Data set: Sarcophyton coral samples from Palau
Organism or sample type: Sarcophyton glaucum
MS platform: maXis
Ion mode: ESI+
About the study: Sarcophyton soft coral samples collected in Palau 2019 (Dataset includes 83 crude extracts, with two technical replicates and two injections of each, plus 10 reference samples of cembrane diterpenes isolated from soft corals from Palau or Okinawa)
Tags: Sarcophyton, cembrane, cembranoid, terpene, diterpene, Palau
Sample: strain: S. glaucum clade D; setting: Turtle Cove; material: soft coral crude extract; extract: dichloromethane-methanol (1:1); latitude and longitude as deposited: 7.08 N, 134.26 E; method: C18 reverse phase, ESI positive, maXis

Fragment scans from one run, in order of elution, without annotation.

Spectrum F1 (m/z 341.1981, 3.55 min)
1. 107.056	68
2. 117.039	77
3. 131.062	48
4. 133.075	89
5. 143.059	58
6. 145.072	63
7. 149.071	45
8. 157.078	53
9. 159.093	72
10. 169.075	44
11. 171.093	47
12. 217.107	48
13. 339.180	113
14. 341.197	999

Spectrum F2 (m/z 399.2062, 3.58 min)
1. 93.033	44
2. 115.929	57
3. 149.070	40
4. 157.074	36
5. 237.058	47
6. 255.200	38
7. 333.121	34
8. 339.181	492
9. 340.183	76
10. 345.166	40
11. 353.132	42
12. 355.186	34
13. 357.192	73
14. 399.206	999

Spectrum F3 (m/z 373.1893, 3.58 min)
1. 81.035	141
2. 105.036	200
3. 107.054	159
4. 133.073	225
5. 145.072	159
6. 161.033	145
7. 173.071	178
8. 189.067	172
9. 227.086	281
10. 259.115	228
11. 326.173	238
12. 371.174	154
13. 371.207	238
14. 373.190	999

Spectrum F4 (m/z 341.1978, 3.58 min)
1. 105.038	202
2. 107.053	149
3. 109.036	109
4. 110.030	89
5. 119.055	115
6. 121.072	92
7. 129.042	132
8. 145.073	125
9. 148.999	81
10. 171.095	83
11. 175.088	120
12. 183.096	161
13. 339.180	363
14. 341.197	999

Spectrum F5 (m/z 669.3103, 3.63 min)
1. 262.097	18
2. 339.184	28
3. 340.184	9
4. 343.131	58
5. 355.178	81
6. 355.213	19
7. 357.194	97
8. 358.195	12
9. 365.093	9
10. 421.124	17
11. 507.254	117
12. 508.254	39
13. 622.032	31
14. 669.311	999

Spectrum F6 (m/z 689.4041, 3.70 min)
1. 271.152	49
2. 311.151	35
3. 327.144	119
4. 339.182	82
5. 340.187	27
6. 341.164	56
7. 355.178	561
8. 356.182	135
9. 357.193	999
10. 358.196	190
11. 359.203	37
12. 373.189	240
13. 374.192	44
14. 689.403	292

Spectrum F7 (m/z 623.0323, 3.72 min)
1. 329.946	39
2. 331.942	94
3. 351.950	60
4. 373.955	37
5. 393.962	163
6. 413.970	92
7. 415.968	90
8. 455.981	129
9. 475.990	164
10. 477.985	283
11. 540.004	761
12. 541.005	96
13. 558.014	259
14. 623.032	999

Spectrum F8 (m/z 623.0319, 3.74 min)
1. 289.929	50
2. 331.942	72
3. 351.952	51
4. 393.962	158
5. 413.970	90
6. 415.969	103
7. 455.983	146
8. 457.979	38
9. 475.989	187
10. 477.985	302
11. 540.003	829
12. 541.004	81
13. 558.015	255
14. 623.031	999

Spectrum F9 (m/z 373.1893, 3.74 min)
1. 119.055	166
2. 159.050	125
3. 177.067	122
4. 187.087	120
5. 189.067	119
6. 227.086	196
7. 241.103	265
8. 326.173	119
9. 327.150	125
10. 355.175	548
11. 356.177	190
12. 371.173	395
13. 371.214	215
14. 373.188	999

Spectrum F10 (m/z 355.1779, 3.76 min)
1. 93.036	16
2. 107.054	24
3. 119.055	15
4. 131.057	18
5. 133.075	22
6. 135.053	20
7. 159.057	17
8. 159.091	14
9. 163.051	20
10. 173.108	17
11. 189.065	17
12. 195.094	19
13. 314.210	20
14. 355.178	999

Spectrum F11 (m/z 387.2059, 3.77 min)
1. 119.055	32
2. 124.992	268
3. 188.023	52
4. 227.082	35
5. 285.131	28
6. 285.168	999
7. 286.174	110
8. 325.125	26
9. 327.179	37
10. 328.183	24
11. 341.176	48
12. 359.180	36
13. 385.192	30
14. 387.206	808

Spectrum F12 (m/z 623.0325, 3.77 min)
1. 269.921	45
2. 289.929	48
3. 331.943	104
4. 353.948	46
5. 393.963	183
6. 413.970	100
7. 415.964	112
8. 455.981	165
9. 475.991	153
10. 477.985	318
11. 540.004	766
12. 541.006	95
13. 558.016	261
14. 623.032	999

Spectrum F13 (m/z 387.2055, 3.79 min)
1. 124.992	224
2. 188.023	438
3. 189.028	97
4. 208.151	147
5. 227.088	187
6. 255.083	105
7. 285.168	999
8. 286.170	134
9. 325.130	238
10. 341.170	106
11. 355.181	85
12. 359.177	83
13. 385.190	77
14. 387.206	802

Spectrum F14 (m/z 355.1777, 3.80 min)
1. 117.040	42
2. 121.072	102
3. 145.075	65
4. 155.059	46
5. 159.094	44
6. 163.049	88
7. 171.091	47
8. 177.068	60
9. 249.065	43
10. 251.160	40
11. 294.207	43
12. 314.201	133
13. 353.157	47
14. 355.177	999

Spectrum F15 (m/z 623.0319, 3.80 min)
1. 289.929	51
2. 331.942	78
3. 351.950	58
4. 393.963	151
5. 413.969	112
6. 415.966	89
7. 455.983	155
8. 457.978	56
9. 475.988	177
10. 477.985	303
11. 540.003	811
12. 541.006	87
13. 558.015	278
14. 623.031	999

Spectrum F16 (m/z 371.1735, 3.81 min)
1. 188.022	104
2. 189.026	15
3. 203.123	45
4. 227.087	25
5. 255.085	19
6. 311.148	88
7. 325.129	999
8. 326.132	163
9. 327.136	27
10. 339.146	227
11. 340.150	38
12. 353.162	43
13. 369.153	13
14. 371.173	117

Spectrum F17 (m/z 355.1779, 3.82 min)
1. 105.037	110
2. 107.053	48
3. 119.052	64
4. 133.073	48
5. 135.051	56
6. 157.077	79
7. 183.092	61
8. 189.081	73
9. 203.086	73
10. 297.176	59
11. 337.164	53
12. 339.183	101
13. 353.162	76
14. 355.178	999

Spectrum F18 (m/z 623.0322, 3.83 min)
1. 289.930	57
2. 331.943	85
3. 351.949	71
4. 393.962	175
5. 413.968	119
6. 415.965	112
7. 455.983	150
8. 457.978	63
9. 475.989	166
10. 477.985	299
11. 540.004	838
12. 541.009	104
13. 558.015	223
14. 623.032	999

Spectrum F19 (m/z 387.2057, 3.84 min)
1. 105.038	28
2. 124.992	306
3. 135.089	24
4. 187.123	20
5. 188.021	41
6. 285.168	999
7. 286.172	124
8. 303.111	28
9. 327.182	27
10. 341.167	21
11. 359.179	22
12. 385.189	52
13. 385.230	19
14. 387.206	971

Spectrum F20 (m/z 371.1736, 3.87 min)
1. 188.021	73
2. 203.122	40
3. 227.086	51
4. 311.149	112
5. 312.151	34
6. 313.127	23
7. 325.129	999
8. 326.133	168
9. 339.145	178
10. 340.149	23
11. 353.162	71
12. 355.176	24
13. 369.160	44
14. 371.174	79

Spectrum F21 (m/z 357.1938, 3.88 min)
1. 107.054	78
2. 121.072	92
3. 129.043	82
4. 131.058	77
5. 135.056	103
6. 159.056	91
7. 159.091	115
8. 161.072	117
9. 171.093	104
10. 177.068	89
11. 199.127	80
12. 355.179	613
13. 355.210	247
14. 357.193	999

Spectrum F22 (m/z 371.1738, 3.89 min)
1. 187.013	28
2. 188.022	83
3. 203.123	35
4. 227.084	38
5. 311.149	95
6. 312.150	26
7. 325.130	999
8. 326.131	133
9. 327.136	27
10. 339.146	156
11. 340.147	32
12. 353.162	77
13. 369.195	17
14. 371.177	53

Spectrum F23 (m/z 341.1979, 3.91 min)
1. 95.015	39
2. 119.056	40
3. 130.973	58
4. 131.057	36
5. 145.075	65
6. 149.073	39
7. 156.010	53
8. 157.075	42
9. 158.969	56
10. 159.095	47
11. 163.088	46
12. 203.003	36
13. 339.183	87
14. 341.199	999

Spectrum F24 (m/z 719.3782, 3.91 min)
1. 325.129	446
2. 341.199	714
3. 342.204	154
4. 353.160	207
5. 355.178	599
6. 357.183	256
7. 371.173	813
8. 373.186	311
9. 387.207	928
10. 399.206	285
11. 401.222	999
12. 402.223	198
13. 403.170	273
14. 405.181	218

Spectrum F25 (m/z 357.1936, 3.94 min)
1. 105.038	52
2. 107.053	65
3. 125.031	40
4. 131.056	66
5. 133.072	53
6. 159.091	51
7. 161.072	58
8. 169.079	60
9. 191.082	64
10. 227.124	40
11. 231.121	39
12. 301.159	43
13. 355.179	619
14. 357.194	999

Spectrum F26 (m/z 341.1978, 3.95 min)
1. 93.037	81
2. 95.015	86
3. 95.052	87
4. 121.070	108
5. 131.056	75
6. 148.985	153
7. 156.010	98
8. 161.108	118
9. 169.079	80
10. 171.095	74
11. 183.096	100
12. 188.989	79
13. 339.183	266
14. 341.196	999

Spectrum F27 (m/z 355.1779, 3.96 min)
1. 131.056	33
2. 133.072	26
3. 135.092	30
4. 137.069	30
5. 145.075	43
6. 162.032	31
7. 163.050	42
8. 171.095	28
9. 188.073	33
10. 255.085	27
11. 291.112	29
12. 315.180	47
13. 353.160	28
14. 355.177	999

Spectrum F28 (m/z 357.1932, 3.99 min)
1. 93.037	50
2. 105.037	49
3. 121.073	51
4. 131.059	58
5. 133.072	49
6. 135.050	65
7. 145.080	52
8. 157.074	52
9. 159.088	51
10. 168.069	53
11. 169.078	92
12. 239.126	56
13. 355.178	373
14. 357.193	999

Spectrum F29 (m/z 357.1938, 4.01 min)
1. 121.072	111
2. 123.054	67
3. 131.059	130
4. 133.071	85
5. 137.070	73
6. 155.061	87
7. 169.079	96
8. 177.064	89
9. 183.093	112
10. 299.185	104
11. 339.185	78
12. 355.181	396
13. 355.210	322
14. 357.194	999

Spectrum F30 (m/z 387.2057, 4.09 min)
1. 124.991	159
2. 137.066	15
3. 143.060	14
4. 171.094	13
5. 175.046	13
6. 183.094	14
7. 285.168	541
8. 286.173	53
9. 327.203	13
10. 341.166	22
11. 355.174	29
12. 369.163	12
13. 385.189	31
14. 387.205	999
